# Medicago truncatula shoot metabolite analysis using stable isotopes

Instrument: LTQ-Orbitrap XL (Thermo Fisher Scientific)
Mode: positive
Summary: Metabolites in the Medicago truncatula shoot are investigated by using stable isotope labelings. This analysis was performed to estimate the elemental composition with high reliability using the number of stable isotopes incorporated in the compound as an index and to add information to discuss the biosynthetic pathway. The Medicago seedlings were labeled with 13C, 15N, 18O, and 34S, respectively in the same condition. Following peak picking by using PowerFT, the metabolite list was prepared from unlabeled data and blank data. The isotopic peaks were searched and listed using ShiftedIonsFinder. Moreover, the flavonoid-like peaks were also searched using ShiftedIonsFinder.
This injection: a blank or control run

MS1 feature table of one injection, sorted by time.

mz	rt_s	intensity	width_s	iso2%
352.340	304	6.6e5	29	3
102.034	306	6.9e4	270	-
173.030	306	6.6e4	131	-
184.003	306	6.4e4	15	-
113.133	308	2.6e5	24	-
154.159	308	1.0e5	26	-
133.086	308	6.8e4	43	-
172.170	308	6.4e4	34	-
163.133	311	5.8e5	12	-
119.107	311	1.3e5	50	8
101.060	311	6.6e4	128	-
125.986	313	3.9e5	17	-
167.013	313	2.1e5	27	-
283.263	313	8.3e4	456	-
103.050	316	9.8e4	140	-
107.070	316	8.6e4	121	-
413.266	318	1.8e5	24	-
185.115	318	1.5e5	14	-
220.935	318	9.1e4	12	-
158.964	318	7.5e4	10	-
107.967	318	7.1e4	14	-
226.952	318	6.9e4	10	-
141.091	318	5.8e4	101	-
393.298	318	5.6e4	17	-
288.922	318	4.4e4	10	-
163.133	330	6.4e5	29	-
125.986	330	4.7e5	17	-
208.191	330	2.5e5	114	-
180.159	330	1.4e5	97	-
125.986	349	4.8e5	10	-
171.149	349	4.1e5	10	-
186.956	352	2.3e5	104	-
125.986	361	4.5e5	12	-
171.149	369	4.6e5	36	-
143.997	371	9.2e4	449	-
148.976	393	4.9e4	121	-
102.970	424	5.1e4	118	-
158.961	427	2.2e5	10	-
236.939	427	1.2e5	12	-
163.940	427	9.6e4	10	-
